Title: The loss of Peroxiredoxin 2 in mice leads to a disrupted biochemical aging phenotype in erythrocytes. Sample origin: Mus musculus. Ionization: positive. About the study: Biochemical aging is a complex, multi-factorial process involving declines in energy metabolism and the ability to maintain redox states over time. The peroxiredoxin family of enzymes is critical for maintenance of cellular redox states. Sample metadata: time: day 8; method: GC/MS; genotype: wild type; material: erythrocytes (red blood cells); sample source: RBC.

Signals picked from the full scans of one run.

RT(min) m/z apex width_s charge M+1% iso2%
13.23 149.2 6.0e4 1 - - -
13.25 72.2 1.4e5 3 - - -
13.25 355.2 7.2e4 1 - - -
13.25 193.1 7.0e4 1 - - -
13.25 342.2 6.1e4 2 - - -
13.26 146.3 8.5e4 2 - - -
13.26 429.2 7.2e4 2 1 42 24
13.26 221.2 9.5e4 2 - - -
13.26 298.7 6.5e4 2 - - -
13.26 81.1 6.2e4 2 - - -
13.27 311.3 1.7e5 3 - - -
13.27 205.1 6.5e4 4 - - -
13.27 95.1 9.7e4 3 - - -
13.27 96.1 7.5e4 2 - - -
13.28 117.0 5.8e4 3 - - -
13.29 77.0 1.2e5 2 - - -
13.29 190.7 6.8e4 2 - - -
13.29 93.1 8.2e4 4 - - -
13.29 55.2 6.7e4 1 - - -
13.29 67.2 7.0e4 2 - - -
13.30 96.1 9.2e4 4 - - -
13.30 132.7 9.2e4 3 - - -
13.32 325.2 6.1e4 2 - - -
13.32 129.3 6.0e4 2 - - -
13.33 341.1 1.1e5 3 - - -
13.34 206.3 1.6e5 5 - - -
13.34 280.2 6.2e4 2 - - -
13.34 190.7 5.9e4 3 - - -
13.35 74.1 1.2e5 3 - - -
13.35 149.1 7.6e4 4 - - -
13.35 135.1 6.0e4 3 - - -
13.35 67.2 6.0e4 3 - - -
13.36 273.3 6.0e4 1 - - -
13.37 193.1 1.0e5 3 1 23 -
13.37 55.1 8.2e4 3 - - -
13.37 156.1 7.8e4 2 - - -
13.37 76.7 7.0e4 1 - - -
13.37 131.0 5.9e4 1 - - -
13.38 205.2 7.0e4 4 - - -
13.39 314.1 7.1e4 2 - - -
13.40 221.2 6.5e4 2 - - -
13.40 96.2 8.9e4 4 - - -
13.41 93.2 5.9e4 1 - - -
13.42 115.0 5.8e4 1 - - -
13.43 72.3 1.2e5 3 - - -
13.43 148.1 9.4e4 2 - - -
13.43 77.1 7.9e4 2 - - -
13.43 95.3 6.5e4 3 - - -
13.44 162.8 7.0e4 1 - - -
13.44 146.7 1.8e5 2 - - -
13.44 220.9 9.7e4 2 - - -
13.44 283.1 6.6e4 2 - - -
13.44 221.2 8.7e4 6 - - -
13.45 55.1 7.1e4 5 - - -
13.45 205.8 7.1e4 3 - - -
13.45 325.2 6.3e4 3 - - -
13.45 78.1 6.0e4 2 - - -
13.46 193.2 9.2e4 4 - - -
13.46 298.9 6.5e4 3 - - -
13.46 343.2 6.0e4 1 - - -
13.46 274.1 6.9e4 1 - - -
13.46 93.1 9.3e4 2 - - -
13.46 148.1 8.7e4 1 - - -
13.47 119.1 6.6e4 1 - - -
13.47 217.1 6.0e4 2 - - -
13.47 117.1 7.2e4 3 - - -
13.49 149.1 6.3e4 3 - - -
13.50 205.3 6.4e4 1 - - -
13.51 129.1 5.9e4 1 - - -
13.51 341.2 1.2e5 1 - - -
13.51 205.8 7.4e4 2 - - -
13.51 249.0 7.2e4 2 - - -
13.52 283.2 7.5e4 3 - - -
13.53 325.1 7.5e4 1 - - -
13.53 177.1 7.3e4 2 - - -
13.54 133.0 1.0e5 4 - - -
13.54 72.7 2.7e5 2 - - -
13.54 205.2 7.0e4 3 - - -
13.55 68.9 6.9e4 3 - - -
13.55 282.1 9.0e4 3 - - -
13.56 146.7 1.6e5 2 - - -
13.56 300.1 6.9e4 1 - - -
13.56 131.2 6.2e4 3 - - -
13.56 204.2 6.1e4 2 - - -
13.56 97.1 6.1e4 2 - - -
13.57 77.1 7.3e4 4 - - -
13.57 193.2 7.8e4 3 - - -
13.58 267.1 1.1e5 2 1 20 -
13.59 281.1 2.3e5 10 - - -
13.59 221.2 1.2e5 1 1 25 23
13.61 325.0 5.9e4 5 - - -
13.61 190.7 6.5e4 1 - - -
13.62 206.5 2.4e5 5 - - -
13.62 95.8 1.1e5 2 - - -
13.63 298.7 6.3e4 2 - - -
13.63 149.1 7.0e4 2 - - -
13.64 342.2 6.8e4 1 - - -
13.64 204.5 8.2e4 2 - - -
13.66 267.1 8.5e4 3 - - -
13.66 190.7 7.8e4 2 - - -
